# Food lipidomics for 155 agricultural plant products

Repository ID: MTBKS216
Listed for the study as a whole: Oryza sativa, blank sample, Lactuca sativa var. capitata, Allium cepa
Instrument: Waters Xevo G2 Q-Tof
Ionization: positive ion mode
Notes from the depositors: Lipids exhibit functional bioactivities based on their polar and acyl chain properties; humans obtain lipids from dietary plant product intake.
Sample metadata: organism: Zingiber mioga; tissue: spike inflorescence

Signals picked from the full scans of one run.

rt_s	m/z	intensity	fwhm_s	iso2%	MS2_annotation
14	203.053	1.0e4	2	-
15	739.293	2.8e3	4	-
16	679.270	3.3e3	4	-
16	721.280	5.4e3	4	-
16	104.108	5.2e3	3	-
16	138.056	3.2e3	4	-
16	156.043	2.7e3	3	-
16	118.088	2.5e3	4	-
17	219.027	1.0e4	5	11
18	503.190	3.3e3	3	-
19	371.146	8.6e3	3	-
19	485.158	7.1e3	3	18
19	515.166	5.5e3	5	14
19	700.350	4.2e3	7	-
19	355.171	3.9e3	5	-
20	202.123	3.5e3	4	-
20	165.102	2.6e3	6	-
20	469.164	2.8e3	3	-
20	464.228	6.9e3	6	-
20	417.191	2.7e3	4	-
20	494.237	5.2e3	6	7
21	247.133	2.5e3	5	-
21	448.231	1.2e4	9	-
22	371.184	6.7e3	8	16
22	478.243	5.7e3	7	-
23	335.221	9.3e3	8	-
23	449.236	3.7e3	9	-
23	317.209	3.3e3	5	-
25	205.159	2.8e3	7	-
25	352.247	3.0e3	8	-
29	333.206	2.8e3	16	-
31	193.122	5.2e3	8	-
32	311.221	3.1e3	11	-
35	301.216	1.9e4	10	-
35	273.221	1.2e4	10	-
35	521.270	8.7e3	10	-
35	463.267	7.1e3	9	10
36	283.205	6.7e3	9	-
36	503.357	2.6e3	12	-
36	475.325	2.6e3	11	-
37	516.315	4.6e3	9	-
37	319.226	9.0e3	10	-
39	438.274	3.5e3	14	-
39	225.196	2.8e3	10	-
42	404.241	2.5e3	14	-
43	376.247	3.4e3	9	-
44	277.216	2.6e3	5	-
44	295.226	8.7e3	8	-
44	457.316	6.4e3	12	-
45	321.242	4.1e3	8	-
45	314.211	3.7e3	4	-
45	269.200	4.1e3	11	-
46	227.063	3.6e3	8	-
48	267.185	8.0e3	8	-
48	268.191	4.4e3	9	-
50	317.210	9.2e4	12	-
50	352.248	4.0e4	11	-
50	415.258	3.7e3	19	-
52	335.221	4.9e4	10	-
52	299.200	1.4e4	13	-
52	334.236	6.1e3	11	-
52	366.262	4.9e3	7	-
52	357.202	2.8e3	13	-
53	293.211	1.1e4	11	-
53	275.200	3.3e3	11	-
58	382.258	1.5e4	11	-
58	332.221	2.9e3	16	-
60	365.232	6.0e3	21	-
60	397.248	3.3e3	14	-
60	387.214	3.2e3	12	-
62	275.236	2.1e4	10	-
62	388.248	1.1e4	28	-
62	295.227	1.1e4	8	-
64	350.232	3.0e4	10	-
64	303.230	2.8e4	15	-
64	315.195	2.1e4	13	-
64	333.206	2.1e4	17	-
64	411.263	3.1e3	17	-
66	430.260	2.9e3	23	-
68	285.219	1.3e4	15	-
68	267.211	2.8e3	15	-
70	341.208	5.9e3	11	-
70	346.239	5.6e3	13	-
70	402.262	5.0e3	26	-
72	319.226	2.1e5	11	-	C20H31O3+
72	336.253	7.5e4	9	-
72	289.216	9.5e3	13	-
72	215.179	9.2e3	19	-
72	219.138	3.8e3	13	-
72	191.106	3.1e3	13	-
74	245.153	4.2e3	17	-
74	360.289	4.1e3	17	-
74	217.122	2.8e3	17	-
76	358.237	2.4e4	23	-
76	318.242	2.4e4	19	-
76	205.123	1.2e4	15	-
76	257.224	1.0e4	11	-
76	231.174	7.5e3	11	-
76	123.117	5.3e3	11	-
76	109.102	4.8e3	15	-
76	423.320	3.3e3	11	-
76	283.162	3.2e3	15	-
79	301.215	6.8e5	13	4	C20H29O2+
79	273.221	5.7e5	13	2
79	283.205	3.1e5	11	-
79	361.272	1.7e5	13	4	C23H37O3+
79	347.257	1.0e5	11	-
79	255.210	6.0e4	13	-
79	207.174	3.6e4	19	-
79	387.249	3.2e4	13	-
79	217.195	2.0e4	13	-
79	179.179	2.0e4	11	-
79	189.164	1.5e4	19	-
79	187.112	1.4e4	11	-
79	147.081	1.2e4	13	-
79	163.148	1.2e4	13	-
79	229.195	1.1e4	11	-
79	265.195	9.9e3	13	-
79	343.262	9.6e3	11	-
79	233.190	9.0e3	30	-
79	329.247	8.1e3	15	-
79	257.191	7.9e3	13	-
79	271.206	7.1e3	17	-
79	149.133	6.1e3	15	-
79	315.266	5.6e3	13	-
79	239.180	5.2e3	13	-
79	403.223	4.7e3	11	-
79	177.128	4.5e3	11	-
79	227.143	4.0e3	11	-
79	218.197	3.4e3	19	-
79	177.164	3.2e3	17	-
79	173.098	3.2e3	9	-
79	199.148	3.1e3	11	-
79	175.148	2.9e3	13	-
79	177.091	2.5e3	11	-
81	317.246	1.2e4	13	-
81	143.071	6.4e3	11	-
81	115.039	4.1e3	11	-
81	205.196	4.0e3	13	-
83	360.249	4.5e3	17	-
83	518.323	3.8e3	13	-
85	401.268	2.8e3	17	-
87	464.277	4.5e3	17	-
87	360.255	2.6e3	21	-
89	360.282	2.7e3	13	-
91	301.215	5.5e5	8	-	C20H29O2+
91	344.261	7.2e3	32	-
91	386.268	4.1e3	13	-
91	346.274	3.2e3	8	-
91	668.462	3.0e3	10	-
93	332.256	2.7e3	11	-
95	317.210	3.8e4	7	-
95	372.252	2.7e4	25	4
95	299.200	3.8e3	13	-
95	487.290	3.1e3	19	-
98	421.294	8.3e3	16	-
98	365.233	3.6e3	9	-
100	207.174	1.4e4	9	-
100	456.332	4.9e3	9	-
102	520.338	4.6e4	14	4	LPC 18:2, C26H50NO7P [M+H]+
102	670.466	7.3e3	6	-
106	300.231	1.8e4	22	-
106	358.237	4.4e3	6	-
106	667.480	3.3e3	10	-
107	504.323	1.1e4	6	-
107	545.349	4.0e3	9	-
110	317.211	1.2e4	8	-
110	335.220	7.4e3	8	-
110	340.226	4.8e3	17	-
110	438.318	4.3e3	15	-
110	370.234	3.0e3	19	-
110	289.217	2.7e3	14	-
112	386.269	6.8e3	17	-
112	432.310	3.9e3	28	-
114	487.294	1.9e4	13	5
115	496.338	9.1e4	7	-	LPC 16:0, C24H50NO7P [M+H]+
117	400.283	4.9e4	7	8
119	667.479	3.7e3	13	-
121	522.354	1.0e4	9	5	LPC 18:1, C26H52NO7P [M+H]+
121	668.481	2.6e3	19	-
123	414.299	6.4e4	14	4	C26H40NO3+
123	275.233	2.6e3	10	-
125	273.221	3.5e4	10	-
125	372.253	6.5e3	12	-
125	329.248	3.5e3	8	-
127	448.283	4.4e4	10	6
127	267.210	3.8e3	9	-
127	460.342	3.3e3	14	-
127	217.195	2.7e3	9	-
129	400.283	6.7e4	8	5
129	285.220	2.7e4	9	5
129	667.489	2.7e3	18	-
129	215.178	2.6e3	18	-
131	566.380	2.0e5	8	7
133	343.263	3.4e3	21	-
134	834.537	3.3e3	9	-
138	361.273	1.0e4	12	3
138	301.250	2.7e3	11	-
140	347.257	6.3e3	11	-
140	328.262	4.8e3	11	-
140	354.242	4.7e3	8	-
142	414.299	1.6e5	8	7	C26H40NO3+
142	256.264	2.9e4	6	-
143	469.283	5.2e3	11	-
145	524.369	1.6e4	7	-	LPC 18:0, C26H54NO7P [M+H]+
153	600.417	1.1e4	10	-
153	414.299	3.5e4	8	-
154	448.285	5.4e3	4	-
157	688.476	1.4e4	7	22
157	400.283	8.3e3	7	-
157	686.462	3.4e3	21	-
159	319.227	1.5e4	12	-
159	352.257	4.5e3	13	-
161	301.215	4.0e4	12	-
161	670.467	3.0e4	18	30
161	273.221	2.2e4	12	-
161	636.457	2.1e4	8	13
161	335.222	1.1e4	11	-
161	317.211	9.8e3	12	-
161	602.431	5.7e3	21	-
161	573.428	4.6e3	13	-
161	711.492	4.6e3	11	-
161	583.413	3.2e3	12	-
161	675.424	3.1e3	11	-
163	635.432	7.0e3	8	-
163	658.464	6.0e3	8	-
163	659.457	3.4e3	9	-
168	284.294	3.0e4	4	-
168	414.299	1.0e4	10	-
168	649.460	3.1e3	10	-
171	303.231	3.8e4	10	-
171	654.470	1.3e4	10	-
171	275.237	9.1e3	10	-
171	321.241	6.6e3	8	-
171	400.283	4.9e3	10	-
171	336.254	4.1e3	5	-
171	697.514	4.0e3	11	-
171	653.442	2.6e3	20	-
173	619.439	1.5e4	22	27
173	656.487	1.4e4	17	-
173	285.221	1.0e4	9	-
173	207.174	7.3e3	11	-
173	661.443	6.4e3	11	-
177	716.507	1.1e4	14	23
177	376.264	4.4e3	9	-
177	681.473	3.0e3	15	-
177	632.438	2.6e3	13	-
177	370.310	5.1e3	8	-
179	414.299	1.2e4	5	-
180	404.294	3.1e3	4	-
181	716.514	7.8e3	7	-
181	520.339	2.8e3	5	-
181	376.260	3.9e3	11	-
184	300.230	5.3e3	8	-
184	602.446	3.7e3	9	-
184	470.303	3.0e3	6	-
186	618.452	3.0e4	10	-
187	391.283	3.4e4	8	4
187	149.022	1.1e4	8	-
187	585.428	1.0e4	8	-
187	167.033	5.8e3	7	-
187	279.157	4.9e3	8	-
187	384.325	3.3e3	5	-
189	584.422	7.6e3	7	-
191	370.309	9.6e3	5	-
191	371.312	7.2e3	3	-
191	402.335	6.1e3	4	-
191	774.551	4.8e3	13	27
196	312.325	1.9e4	4	-	C20H42NO+
196	383.366	8.3e3	4	-
196	580.456	6.4e3	4	-
196	400.284	4.9e3	9	-
196	567.420	4.9e3	16	-
196	585.434	2.9e3	5	-
197	736.493	2.7e3	14	-
197	654.479	2.5e3	7	-
198	620.447	4.3e3	27	-
198	671.481	2.5e3	11	-
199	738.507	8.6e3	5	-
200	384.327	4.2e3	7	-
201	338.341	3.3e4	4	-
201	573.429	3.0e3	11	-
201	616.436	2.6e3	19	-
202	798.568	3.0e3	12	-
203	414.299	8.0e3	11	-
203	767.554	4.5e3	4	23
203	799.557	2.6e3	9	-
204	397.382	5.8e4	5	-
204	594.472	3.9e4	6	-
204	826.583	4.4e3	14	35
204	1170.912	4.0e3	5	-
204	646.483	3.3e3	35	-
204	620.433	3.0e3	14	-
204	714.509	2.9e3	18	-
204	319.226	2.6e3	27	-
208	718.482	4.4e3	14	-
208	632.459	3.1e3	13	-
209	740.520	2.3e4	6	12
209	551.423	4.2e3	6	-
209	722.513	3.7e3	10	31
209	337.273	2.9e3	8	-
210	954.613	1.0e5	5	-
210	656.493	2.9e3	13	35
212	833.516	5.1e4	7	-
212	573.486	4.5e4	7	-
212	851.546	3.1e4	10	-
212	598.485	3.7e3	9	-
212	700.502	2.9e3	11	-
215	599.500	4.1e3	12	-
217	778.535	2.5e5	10	-	PC 36:6, C44H76NO8P [M+H]+
217	569.408	7.7e4	10	9
217	568.401	3.1e4	8	-
218	762.525	2.0e4	8	-	PG 34:3, C40H73O10P [M+NH4]+
218	728.519	1.3e4	8	-	PC 32:3, C40H74NO8P [M+H]+
218	745.500	1.3e4	8	-	C40H73O10P [M+H]+
218	415.357	7.4e3	10	-
220	726.508	9.2e3	7	-
220	809.564	2.8e3	14	-
223	852.554	9.7e4	10	-	PI 34:2, C43H79O13P [M+NH4]+
223	835.528	8.8e4	7	-
223	956.624	7.7e4	10	-
223	575.499	7.5e4	7	-
223	754.534	5.0e4	7	-
223	574.365	7.4e3	7	-
223	582.429	7.3e3	16	-
223	577.506	6.8e3	11	-
223	688.524	5.4e3	9	-
223	713.520	2.8e3	21	-
225	972.685	3.4e4	11	-
225	429.371	1.2e4	6	-
225	988.684	5.3e3	20	-
225	862.568	2.6e3	8	-
227	792.556	3.1e5	8	-
227	614.481	1.8e4	8	-
229	780.547	7.9e5	8	-	C44H78NO8P [M+H]+
229	764.538	3.7e4	8	12
229	747.513	2.6e4	8	-
229	742.533	1.9e4	11	-
229	784.555	1.5e4	10	-
229	1465.022	9.1e3	11	-
229	427.378	5.0e3	8	-
229	812.548	4.3e3	6	-
229	738.501	4.2e3	13	-
231	932.624	1.5e5	7	-
231	600.438	3.8e4	17	15
231	730.533	2.9e4	9	-	PC 32:2, C40H76NO8P [M+H]+
231	728.518	1.7e4	9	-
231	702.503	1.1e4	13	-
231	1491.027	6.8e3	9	-
231	990.691	5.3e3	25	-
231	573.483	4.7e3	9	-
233	958.639	7.1e4	7	-
233	869.611	1.7e4	9	-
233	768.551	1.3e4	11	-
233	974.695	1.2e4	21	23
233	599.499	3.5e3	9	-
233	850.584	2.9e3	11	-
236	854.568	1.5e4	13	-
236	578.519	6.5e3	11	-
238	756.548	1.2e6	9	-	C42H78NO8P [M+H]+
238	759.558	2.8e4	9	-
238	551.501	1.7e4	11	-
238	1515.100	5.8e3	6	-
238	1479.050	3.9e3	13	-
238	718.534	3.7e3	28	-
240	782.563	1.4e6	10	13
240	794.571	6.2e4	6	-
240	1538.105	5.7e4	6	44
240	1564.121	4.8e4	6	-
240	744.550	9.6e3	10	11
240	714.503	9.2e3	36	-
240	1567.127	7.2e3	6	-
240	783.427	3.2e3	13	-
242	704.519	1.6e4	8	-	C38H75NO8P+
242	577.516	1.6e4	13	-
242	782.470	1.4e4	10	-
242	1469.045	1.1e4	10	43
242	766.551	1.1e4	10	-
242	575.500	7.4e3	10	-
242	749.528	7.3e3	8	-
242	840.618	4.9e3	8	-
242	974.708	4.7e3	11	-
242	880.588	3.2e3	8	-
244	935.643	1.3e5	6	-
244	755.559	4.4e3	8	-
246	934.640	1.1e5	8	-
246	732.549	4.0e4	9	-
246	808.583	1.1e4	13	-
246	730.534	5.2e3	11	-
246	918.652	3.8e3	24	-
246	712.489	2.6e3	47	-
248	960.657	3.7e4	13	-
248	770.568	3.1e4	9	-
248	758.869	1.1e4	19	-
248	1541.127	1.1e4	13	-
248	1515.104	5.8e3	9	-
251	758.565	2.2e6	11	12	PC 34:2, C42H80NO8P [M+H]+
251	1516.126	1.3e5	7	46
251	816.616	7.0e3	11	-
251	759.390	4.1e3	9	-
